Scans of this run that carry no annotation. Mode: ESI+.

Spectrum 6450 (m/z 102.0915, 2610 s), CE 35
strong (>30%): 60.1300 81.5612
medium (5-30%): 74.1985 90.3320

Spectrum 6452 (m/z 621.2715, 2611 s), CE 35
strong (>30%): 561.2667 562.3270
medium (5-30%): 533.3252 589.2037 593.3154 594.3453
weak (<5%): 487.2797 529.2031 534.3435 590.2745

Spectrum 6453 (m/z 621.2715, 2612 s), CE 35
strong (>30%): 561.3370 562.3022
medium (5-30%): 533.3339 589.2605 593.3289 594.3534
weak (<5%): 534.2861 590.3265

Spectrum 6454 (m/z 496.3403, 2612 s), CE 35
strong (>30%): 184.1005 478.3098

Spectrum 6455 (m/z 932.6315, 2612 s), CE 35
strong (>30%): 591.4078 653.3238 655.3262 681.3192
medium (5-30%): 280.2334 313.2350 335.3071 405.2494 491.3834 567.4041 573.4217 593.2640 622.5501 635.9028 683.1947 685.4111 743.9073 751.1931 791.4188 807.7011 846.1766 851.6381 866.2169 868.4786 879.0336 888.1988 912.6503
weak (<5%): 914.7393

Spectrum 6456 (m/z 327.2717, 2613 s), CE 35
strong (>30%): 309.1748
medium (5-30%): 213.1543
weak (<5%): 129.1313 143.0827 155.0402 169.1155 227.0458 281.2202 291.2745

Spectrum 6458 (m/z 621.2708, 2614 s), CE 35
strong (>30%): 561.2732 562.3327
medium (5-30%): 533.3660 589.3347 593.2985 594.3647
weak (<5%): 487.3095 529.2470 534.3158 590.2949

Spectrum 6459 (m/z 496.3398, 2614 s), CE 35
strong (>30%): 184.1578 478.3648

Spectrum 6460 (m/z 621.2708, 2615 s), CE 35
strong (>30%): 561.2770 562.3498
medium (5-30%): 533.3402 589.2674 590.2991 593.3178 594.3461
weak (<5%): 487.3073 529.2288 534.3484

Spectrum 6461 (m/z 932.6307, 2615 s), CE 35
strong (>30%): 573.7044 655.1443 681.4130 683.2552 812.3271 841.7246 851.6208 900.3807 914.4175
medium (5-30%): 277.2099 313.2404 346.9151 442.7474 553.1906 572.6431 582.8198 591.0645 604.3431 606.0530 621.2704 653.5522 654.2034 717.6546 771.4809 866.2257 897.0084 904.5505 913.4055

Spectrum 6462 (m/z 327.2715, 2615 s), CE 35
strong (>30%): 309.2415
medium (5-30%): 213.1985 249.1769
weak (<5%): 97.1322 111.1435 129.1327 143.0598 157.1163 227.1783 281.2061 291.2064

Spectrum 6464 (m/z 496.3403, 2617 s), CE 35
strong (>30%): 184.1511 478.3471
medium (5-30%): 479.4088

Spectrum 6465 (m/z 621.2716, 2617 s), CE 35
strong (>30%): 561.3116
medium (5-30%): 533.3108 562.2718 589.2696 593.2955
weak (<5%): 529.2639 594.3608

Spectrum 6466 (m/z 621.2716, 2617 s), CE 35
strong (>30%): 561.3251 562.3077
medium (5-30%): 533.3323 589.2739 593.3302 594.3140
weak (<5%): 529.2943 534.3305 590.3036

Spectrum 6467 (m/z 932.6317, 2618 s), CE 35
strong (>30%): 518.9677 591.1658 681.4282 735.1607 877.9198 913.8509
medium (5-30%): 431.2321 493.4725 585.5712 600.5390 631.3743 653.2181 655.5144 658.5370 686.8724 697.4451 705.4503 725.3281 733.2129 741.3015 773.8509 790.6872 801.7669 831.7180 847.5974 869.4264 874.0350 887.6738

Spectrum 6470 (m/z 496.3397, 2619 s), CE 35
strong (>30%): 184.1168 478.3734
medium (5-30%): 479.3897
weak (<5%): 185.1138

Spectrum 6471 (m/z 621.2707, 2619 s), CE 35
strong (>30%): 561.3055
medium (5-30%): 533.3060 562.2670 589.3034 593.2998
weak (<5%): 529.2274

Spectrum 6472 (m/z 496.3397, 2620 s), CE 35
strong (>30%): 184.1108 478.3691
medium (5-30%): 479.3349

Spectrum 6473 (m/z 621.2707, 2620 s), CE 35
strong (>30%): 561.3656 562.2942
medium (5-30%): 533.3170 589.2841 593.2896 594.3049
weak (<5%): 529.2906 534.3469 590.2911

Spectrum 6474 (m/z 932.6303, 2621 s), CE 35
strong (>30%): 533.3365 591.2264 653.4177 655.3646 681.4118
medium (5-30%): 335.3260 397.4403 409.4347 421.4869 501.2761 573.4108 605.0788 620.1928 621.3924 637.7337 683.8386 758.6201 774.1835 787.6042 820.8778 831.3072 844.8472 846.1558 868.7128 893.8641 895.5776 913.9418 914.6056

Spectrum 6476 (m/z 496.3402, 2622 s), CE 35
strong (>30%): 184.0616 478.3757
medium (5-30%): 479.3311

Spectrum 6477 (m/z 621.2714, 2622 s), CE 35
strong (>30%): 561.2802
medium (5-30%): 533.3339 562.2997 589.2717 593.3155
weak (<5%): 529.1915 594.3912

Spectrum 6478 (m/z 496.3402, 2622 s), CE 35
strong (>30%): 184.0905 478.3317 479.3655
weak (<5%): 185.1924

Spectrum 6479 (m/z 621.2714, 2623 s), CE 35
strong (>30%): 561.3322 562.3363
medium (5-30%): 533.2968 589.3137 590.2595 593.2674 594.3397
weak (<5%): 487.4350 529.2371 534.3597 563.4843

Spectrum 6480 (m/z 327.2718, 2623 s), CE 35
strong (>30%): 309.1741
medium (5-30%): 213.1983 249.0848
weak (<5%): 129.0739 143.0857 155.0396 169.0328 227.1800 267.1454 281.0587 291.1837

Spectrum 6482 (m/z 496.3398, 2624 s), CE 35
strong (>30%): 184.1020 478.3786
medium (5-30%): 479.3877

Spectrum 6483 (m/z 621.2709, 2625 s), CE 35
strong (>30%): 561.3131
medium (5-30%): 533.2883 562.3159 589.2756 593.2805
weak (<5%): 594.3583

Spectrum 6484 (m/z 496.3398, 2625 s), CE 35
strong (>30%): 184.1111 478.3607
medium (5-30%): 479.3649

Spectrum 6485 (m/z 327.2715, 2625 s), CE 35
strong (>30%): 309.1654
medium (5-30%): 213.1610 227.0808 249.1528
weak (<5%): 129.1008 143.1516 154.9619 185.1074 199.1426 281.1512

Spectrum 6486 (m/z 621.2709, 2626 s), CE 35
strong (>30%): 561.3312 562.2791
medium (5-30%): 533.3114 589.2957 590.2715 593.2883 594.3004
weak (<5%): 529.1924 534.3470 563.3079

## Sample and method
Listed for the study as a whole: Physcomitrium patens, blank sample
MS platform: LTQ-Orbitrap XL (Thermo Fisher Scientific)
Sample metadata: treatment: 18O treatment; strain: Gransden; organism: Physcomitrium patens; tissue: gametophore
Dataset: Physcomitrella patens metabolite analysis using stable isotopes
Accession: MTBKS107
